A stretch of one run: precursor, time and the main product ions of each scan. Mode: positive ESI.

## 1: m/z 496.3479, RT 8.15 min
Large [> 50 %]:
86.0977, 104.1086, 184.0761
Medium [15–50 %]:
125.0017, 496.3464
Small [≤ 15 %]:
57.0710, 60.0818, 71.0740, 71.0866, 81.0710, 98.9855, 165.0933, 478.3354

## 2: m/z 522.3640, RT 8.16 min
Large [> 50 %]:
86.0977, 104.1086, 184.0761
Medium [15–50 %]:
60.0819, 125.0018, 522.3629
Small [≤ 15 %]:
69.0710, 71.0740, 98.9856, 504.3524

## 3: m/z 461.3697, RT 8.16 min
Large [> 50 %]:
165.0936
Medium [15–50 %]:
81.0711, 95.0870, 443.3582
Small [≤ 15 %]:
55.0553, 57.0710, 67.0553, 69.0710, 83.0868, 107.0872, 109.1029, 123.1189, 137.0983, 139.0773, 149.0984, 163.1144, 175.1145, 177.0937, 191.1098, 205.1256, 387.2936, 425.3477

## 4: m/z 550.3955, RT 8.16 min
Large [> 50 %]:
104.1086, 184.0762
Medium [15–50 %]:
86.0977, 125.0018, 550.3943
Small [≤ 15 %]:
60.0819, 71.0741, 532.3828

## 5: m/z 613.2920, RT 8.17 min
Large [> 50 %]:
126.0239, 462.2736, 480.2853
Medium [15–50 %]:
208.0667, 209.1363, 227.1464, 319.2469, 337.2561, 498.2958, 516.3058
Small [≤ 15 %]:
93.0714, 95.0869, 105.0715, 107.0870, 119.0872, 145.1035, 157.1037, 159.1192, 171.1196, 185.1353, 199.1509, 213.1677

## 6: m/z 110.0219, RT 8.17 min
Large [> 50 %]:
87.0054
Medium [15–50 %]:
77.9999
Small [≤ 15 %]:
96.0106

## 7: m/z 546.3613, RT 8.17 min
Large [> 50 %]:
104.1086
Medium [15–50 %]:
86.0977, 487.2860, 546.3610
Small [≤ 15 %]:
57.0710, 60.0818, 71.0739, 71.0867, 81.0711, 89.0608, 123.1188, 146.9841, 184.0761, 341.3089

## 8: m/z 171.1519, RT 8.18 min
Large [> 50 %]:
72.0455, 89.0723, 171.1517
Medium [15–50 %]:
55.0553, 83.0868
Small [≤ 15 %]:
100.1135

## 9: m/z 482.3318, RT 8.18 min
Large [> 50 %]:
104.1086, 341.3098
Medium [15–50 %]:
57.0710, 86.0977, 184.0760
Small [≤ 15 %]:
57.0346, 60.0819, 62.0611, 71.0740, 71.0866, 85.1024, 95.0869, 98.9857, 125.0018, 310.3155, 421.2770

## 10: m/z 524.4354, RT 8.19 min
Large [> 50 %]:
104.1086, 184.0761
Medium [15–50 %]:
86.0977, 125.0017
Small [≤ 15 %]:
57.0710, 60.0819, 71.0740, 506.3672

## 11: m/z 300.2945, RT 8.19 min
Large [> 50 %]:
62.0611
Medium [15–50 %]:
300.2939
Small [≤ 15 %]:
57.0710, 71.0866, 81.0710, 95.0870, 282.2831, 283.2674

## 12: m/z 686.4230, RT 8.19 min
Large [> 50 %]:
69.0709, 193.0637
Medium [15–50 %]:
55.0553, 83.0867, 147.0574, 149.0733, 167.0840, 175.0527, 291.2106, 317.1904, 669.3947
Small [≤ 15 %]:
57.0710, 106.0668, 121.0780, 123.0935, 125.1345, 211.0745, 335.2008, 457.2867, 477.3392, 483.2653, 625.4048

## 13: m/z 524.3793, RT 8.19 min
Large [> 50 %]:
86.0976, 104.1085, 184.0760
Medium [15–50 %]:
60.0819, 125.0017, 524.3785
Small [≤ 15 %]:
57.0710, 71.0740, 98.9856, 506.3669

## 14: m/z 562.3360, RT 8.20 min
Large [> 50 %]:
104.1085
Medium [15–50 %]:
86.0976, 503.2612, 562.3348
Small [≤ 15 %]:
60.0819, 71.0740

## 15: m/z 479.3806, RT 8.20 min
Large [> 50 %]:
165.0934
Medium [15–50 %]:
81.0711, 95.0871, 387.2933, 443.3591
Small [≤ 15 %]:
55.0553, 57.0710, 67.0553, 69.0710, 93.0708, 97.1027, 109.1029, 123.1186, 137.0979, 149.0984, 163.1140, 166.0970, 177.0937, 191.1095, 205.1252, 425.3484, 461.3657

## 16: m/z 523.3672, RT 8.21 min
Large [> 50 %]:
104.1085, 184.0761
Medium [15–50 %]:
60.0819, 86.0977, 125.0017, 523.3664
Small [≤ 15 %]:
69.0711, 71.0739, 87.1010, 105.1118, 185.0797, 505.3556

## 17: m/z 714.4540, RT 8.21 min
Large [> 50 %]:
69.0710, 175.0529, 193.0637, 669.3940
Medium [15–50 %]:
55.0553, 83.0868, 147.0573, 149.0733, 167.0841, 211.0744, 291.2099, 317.1906, 335.2019, 714.4557
Small [≤ 15 %]:
106.0667, 121.0779, 125.1345, 457.2874, 477.3412, 483.2682, 625.4012, 653.0104

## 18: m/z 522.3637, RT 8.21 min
Large [> 50 %]:
104.1085, 184.0761
Medium [15–50 %]:
60.0819, 86.0977, 125.0017, 522.3626
Small [≤ 15 %]:
71.0740, 504.3539

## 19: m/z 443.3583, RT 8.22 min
Large [> 50 %]:
165.0936
Medium [15–50 %]:
81.0711, 95.0870, 443.3588
Small [≤ 15 %]:
55.0553, 57.0709, 67.0554, 69.0709, 93.0714, 107.0869, 109.1026, 123.1187, 135.0823, 137.0981, 137.1339, 149.0983, 151.0776, 163.1143, 177.0933, 179.0728, 205.1259, 425.3486

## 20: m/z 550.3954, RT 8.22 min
Large [> 50 %]:
104.1086, 184.0761
Medium [15–50 %]:
86.0977, 125.0017, 550.3944
Small [≤ 15 %]:
60.0818, 71.0741, 165.0934, 532.3830

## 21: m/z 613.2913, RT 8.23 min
Large [> 50 %]:
126.0238, 462.2736, 480.2843, 498.2957
Medium [15–50 %]:
209.1358, 227.1459, 319.2472, 337.2570, 516.3056
Small [≤ 15 %]:
81.0711, 93.0713, 95.0871, 105.0714, 145.1034, 157.1036, 159.1191, 171.1198, 185.1362, 199.1508, 208.0675, 213.1673, 227.1826

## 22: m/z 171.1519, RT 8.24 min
Large [> 50 %]:
72.0455, 89.0723, 171.1517
Medium [15–50 %]:
55.0553, 83.0867
Small [≤ 15 %]:
86.0978

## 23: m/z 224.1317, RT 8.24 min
Large [> 50 %]:
93.0713, 113.9654, 159.9715, 224.1313
Medium [15–50 %]:
56.9433, 72.9382, 79.0554, 97.9702, 121.0667, 131.9762, 141.9607, 155.9770, 165.0569, 200.9754
Small [≤ 15 %]:
58.0662, 60.0818, 74.9539, 90.9488, 91.0555, 118.9441, 119.0508, 177.9594

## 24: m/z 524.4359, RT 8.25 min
Large [> 50 %]:
104.1085, 184.0760
Medium [15–50 %]:
60.0819, 86.0977, 125.0017
Small [≤ 15 %]:
57.0710, 71.0741, 98.9857, 506.3675

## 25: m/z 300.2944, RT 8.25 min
Large [> 50 %]:
62.0611
Medium [15–50 %]:
57.0710, 300.2944
Small [≤ 15 %]:
71.0866, 81.0711, 85.1025, 95.0869, 282.2829, 283.2679

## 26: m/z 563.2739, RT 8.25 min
Large [> 50 %]:
563.2726
Medium [15–50 %]:
104.1086, 504.2601
Small [≤ 15 %]:
86.0976, 105.1118, 231.2750, 313.3209, 415.1959, 416.2036, 429.2134, 430.2207, 431.2280, 444.2363, 445.2454, 459.2606, 489.2352, 490.2419, 503.2569, 545.2589

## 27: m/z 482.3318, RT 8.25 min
Large [> 50 %]:
104.1086, 341.3094
Medium [15–50 %]:
57.0709, 62.0612, 71.0867, 86.0977
Small [≤ 15 %]:
57.0346, 60.0818, 69.0709, 81.0713, 83.0867, 85.1025, 89.0610, 95.0868, 98.9857, 109.1030, 125.0016, 155.0126, 184.0753, 216.0663, 310.3154, 421.2762

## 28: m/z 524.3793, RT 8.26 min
Large [> 50 %]:
86.0977, 104.1085, 184.0761
Medium [15–50 %]:
60.0819, 125.0018, 524.3787
Small [≤ 15 %]:
57.0710, 71.0741, 98.9856, 506.3678

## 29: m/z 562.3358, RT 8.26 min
Large [> 50 %]:
104.1086
Medium [15–50 %]:
86.0977, 503.2612, 562.3344
Small [≤ 15 %]:
71.0741

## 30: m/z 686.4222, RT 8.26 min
Large [> 50 %]:
69.0710, 175.0528, 193.0638
Medium [15–50 %]:
55.0553, 83.0868, 147.0574, 149.0733, 167.0839, 291.2104, 317.1908, 335.2013, 625.4019, 669.3953
Small [≤ 15 %]:
57.0709, 106.0668, 121.0779, 125.1343, 160.0533, 211.0741, 457.2846, 477.3391, 483.2672

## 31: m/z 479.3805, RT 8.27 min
Large [> 50 %]:
165.0935
Medium [15–50 %]:
81.0711, 387.2953, 443.3584
Small [≤ 15 %]:
55.0553, 57.0710, 67.0553, 69.0711, 93.0711, 95.0871, 107.0875, 109.1031, 123.1185, 137.0982, 149.0984, 163.1136, 177.0937, 179.0731, 191.1088, 205.1256, 425.3465, 479.3805

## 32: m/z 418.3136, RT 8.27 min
Large [> 50 %]:
165.0936, 418.3132
Medium [15–50 %]:
164.0857
Small [≤ 15 %]:
95.0870, 109.1029, 121.0668, 136.0905, 137.0986, 166.0976, 205.1252, 372.3056, 400.2995

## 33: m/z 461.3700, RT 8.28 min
Large [> 50 %]:
165.0936
Medium [15–50 %]:
81.0711, 443.3578
Small [≤ 15 %]:
55.0554, 57.0710, 67.0553, 69.0711, 83.0869, 95.0871, 109.1028, 119.0872, 123.1187, 135.0825, 137.0982, 149.0986, 163.1142, 177.0938, 179.0728, 191.1093, 203.1092, 205.1254, 425.3476

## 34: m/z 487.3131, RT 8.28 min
Large [> 50 %]:
197.0839
Medium [15–50 %]:
81.0710, 95.0870
Small [≤ 15 %]:
67.0553, 91.0556, 93.0714, 105.0714, 107.0872, 109.1031, 119.0875, 121.1033, 123.1186, 135.1186, 151.0776, 154.0650, 169.0892, 182.0602, 223.1002, 231.1052, 237.1153, 469.2992, 487.3139

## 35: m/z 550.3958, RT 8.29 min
Large [> 50 %]:
86.0977, 104.1086, 184.0761
Medium [15–50 %]:
60.0819, 125.0019, 550.3947
Small [≤ 15 %]:
71.0741, 98.9853, 165.0932, 532.3867

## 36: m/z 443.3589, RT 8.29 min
Large [> 50 %]:
165.0935
Medium [15–50 %]:
69.0710, 81.0711, 95.0870, 109.1031, 149.0983, 443.3579
Small [≤ 15 %]:
55.0553, 57.0709, 67.0554, 83.0868, 93.0713, 97.1026, 119.0872, 123.1184, 137.0984, 163.1148, 177.0939, 179.0732, 191.1100, 205.1254, 425.3460

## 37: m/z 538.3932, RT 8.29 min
Large [> 50 %]:
86.0977, 104.1086, 184.0761
Medium [15–50 %]:
60.0818, 125.0017, 538.3950
Small [≤ 15 %]:
57.0710, 71.0741, 98.9857, 165.0937, 520.3837

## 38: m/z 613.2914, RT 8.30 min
Large [> 50 %]:
126.0238, 462.2742, 480.2853
Medium [15–50 %]:
209.1358, 213.1667, 337.2568, 498.2955, 516.3038
Small [≤ 15 %]:
93.0714, 95.0870, 105.0714, 107.0874, 145.1032, 157.1037, 159.1190, 183.1192, 199.1515, 208.0673, 225.1674, 227.1460, 227.1831, 319.2467

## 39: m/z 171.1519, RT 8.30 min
Large [> 50 %]:
72.0455, 89.0723, 171.1517
Medium [15–50 %]:
55.0553, 83.0867
Small [≤ 15 %]:
100.1134

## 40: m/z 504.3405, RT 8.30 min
Large [> 50 %]:
197.0837
Medium [15–50 %]:
81.0711, 93.0713, 95.0870, 107.0871, 109.1028, 118.1243
Small [≤ 15 %]:
67.0553, 69.0708, 79.0553, 91.0553, 104.0543, 105.0715, 121.1029, 123.1186, 133.1033, 135.1189, 154.0650, 231.1046, 237.1159, 371.2642, 424.3126

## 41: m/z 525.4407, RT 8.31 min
Large [> 50 %]:
104.1086, 184.0761
Medium [15–50 %]:
60.0819, 86.0977, 125.0017
Small [≤ 15 %]:
57.0710, 71.0740, 87.1010, 98.9856, 105.1119, 165.0934, 185.0796, 507.3712

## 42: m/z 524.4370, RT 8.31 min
Large [> 50 %]:
86.0977, 104.1085, 184.0760
Medium [15–50 %]:
60.0819, 125.0017
Small [≤ 15 %]:
57.0710, 71.0740, 98.9856, 165.0933, 443.3584, 506.3676

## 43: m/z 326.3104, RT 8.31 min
Large [> 50 %]:
62.0611
Medium [15–50 %]:
326.3100
Small [≤ 15 %]:
55.0553, 57.0709, 67.0553, 69.0710, 81.0711, 83.0867, 95.0869, 308.2982, 309.2828

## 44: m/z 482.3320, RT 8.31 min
Large [> 50 %]:
341.3098
Medium [15–50 %]:
57.0710, 62.0611, 71.0866, 104.1089
Small [≤ 15 %]:
55.0554, 57.0346, 67.0553, 69.0710, 81.0712, 85.1025, 86.0975, 89.0610, 95.0870, 98.9857, 109.1027, 165.0934, 166.0966, 171.0826, 310.3143, 421.2771, 464.3188

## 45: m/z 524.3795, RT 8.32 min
Large [> 50 %]:
104.1086, 184.0761
Medium [15–50 %]:
86.0977, 125.0017, 524.3787
Small [≤ 15 %]:
57.0710, 60.0819, 71.0741, 165.0933, 443.3589, 506.3673

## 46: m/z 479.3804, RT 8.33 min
Large [> 50 %]:
165.0935
Medium [15–50 %]:
81.0711, 95.0870, 443.3585
Small [≤ 15 %]:
55.0553, 57.0709, 67.0554, 69.0709, 83.0867, 107.0870, 109.1029, 119.0874, 123.1188, 137.0986, 149.0985, 163.1144, 177.0928, 179.0729, 191.1102, 205.1254, 387.2938, 425.3490

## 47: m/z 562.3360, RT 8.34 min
Large [> 50 %]:
104.1086
Medium [15–50 %]:
86.0977, 503.2611, 562.3340
Small [≤ 15 %]:
71.0741

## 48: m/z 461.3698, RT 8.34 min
Large [> 50 %]:
165.0935
Medium [15–50 %]:
81.0711, 95.0870, 443.3582
Small [≤ 15 %]:
55.0553, 57.0710, 67.0553, 69.0710, 83.0867, 93.0713, 97.1028, 107.0870, 109.1029, 119.0874, 123.1186, 137.0983, 149.0983, 163.1141, 177.0937, 191.1094, 205.1252, 425.3478

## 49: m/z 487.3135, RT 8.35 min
Large [> 50 %]:
197.0839
Medium [15–50 %]:
81.0711, 95.0869
Small [≤ 15 %]:
67.0554, 69.0709, 79.0555, 93.0713, 105.0715, 107.0872, 109.1029, 121.1030, 123.1185, 151.0782, 154.0647, 169.0887, 181.0891, 195.1051, 205.0877, 231.1049, 237.1161, 263.1327, 469.3002

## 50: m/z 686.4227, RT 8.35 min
Large [> 50 %]:
69.0710, 175.0528, 193.0637
Medium [15–50 %]:
55.0553, 83.0867, 147.0576, 149.0731, 167.0842, 291.2120, 317.1906, 335.2012, 669.3943
Small [≤ 15 %]:
57.0709, 106.0667, 121.0779, 125.1342, 211.0747, 309.2218, 457.2863, 477.3383, 483.2682, 625.4057

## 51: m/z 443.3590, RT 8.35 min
Large [> 50 %]:
69.0710, 81.0712, 95.0871, 165.0937
Medium [15–50 %]:
55.0554, 57.0710, 67.0554, 83.0868, 93.0713, 97.1027, 109.1030, 123.1186, 139.0776, 149.0985, 443.3582
Small [≤ 15 %]:
71.0866, 79.0555, 107.0872, 111.1187, 119.0873, 121.1030, 205.1255

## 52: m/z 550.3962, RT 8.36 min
Large [> 50 %]:
86.0977, 104.1085, 184.0760
Medium [15–50 %]:
60.0817, 125.0015, 550.3945
Small [≤ 15 %]:
69.0709, 71.0740, 532.3810

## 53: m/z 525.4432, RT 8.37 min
Large [> 50 %]:
104.1086, 184.0761
Medium [15–50 %]:
86.0977, 125.0017
Small [≤ 15 %]:
57.0710, 60.0819, 71.0740, 87.1010, 98.9857, 105.1119, 165.0935, 166.0969, 185.0797, 443.3584, 444.3611, 507.3708

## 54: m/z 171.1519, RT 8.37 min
Large [> 50 %]:
72.0455, 89.0723, 171.1518
Medium [15–50 %]:
55.0554, 83.0867
Small [≤ 15 %]:
100.1136

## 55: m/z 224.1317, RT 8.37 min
Large [> 50 %]:
113.9654, 159.9715, 224.1313
Medium [15–50 %]:
56.9433, 72.9382, 93.0713, 97.9702, 121.0666, 131.9762, 141.9608, 165.0572
Small [≤ 15 %]:
58.0663, 60.0818, 79.0553, 90.9489, 91.0556, 118.9444, 119.0509, 155.9770, 177.9593, 182.9878, 200.9756

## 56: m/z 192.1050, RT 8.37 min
Large [> 50 %]:
146.0986
Medium [15–50 %]:
105.0715, 120.0827, 192.1046
Small [≤ 15 %]:
79.0555, 91.0555, 103.0559, 107.0506, 118.0670, 129.0723, 131.0513

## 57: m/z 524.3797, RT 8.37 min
Large [> 50 %]:
104.1085, 184.0760
Medium [15–50 %]:
86.0977, 125.0017, 524.3784
Small [≤ 15 %]:
57.0709, 60.0818, 71.0740, 165.0935, 443.3568, 506.3678

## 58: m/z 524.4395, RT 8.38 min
Large [> 50 %]:
104.1085, 184.0760
Medium [15–50 %]:
86.0976, 125.0017
Small [≤ 15 %]:
60.0818, 71.0740, 98.9854, 165.0932, 387.2940, 443.3589, 506.3676

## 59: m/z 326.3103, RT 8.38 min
Large [> 50 %]:
62.0611
Medium [15–50 %]:
326.3100
Small [≤ 15 %]:
55.0553, 67.0553, 69.0709, 81.0711, 83.0867, 95.0869, 97.1027, 308.3004, 309.2831

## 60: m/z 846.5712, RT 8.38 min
Large [> 50 %]:
175.0528, 193.0637
Medium [15–50 %]:
69.0710, 83.0867, 121.0779, 147.0574, 149.0732, 167.0840, 211.0745, 477.3402
Small [≤ 15 %]:
55.0553, 57.0710, 106.0669, 125.1343, 132.0466, 291.2108, 317.1901, 335.2017, 353.2124, 483.2654, 643.4159

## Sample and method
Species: Mus musculus
Mass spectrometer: Q Exactive
Dataset: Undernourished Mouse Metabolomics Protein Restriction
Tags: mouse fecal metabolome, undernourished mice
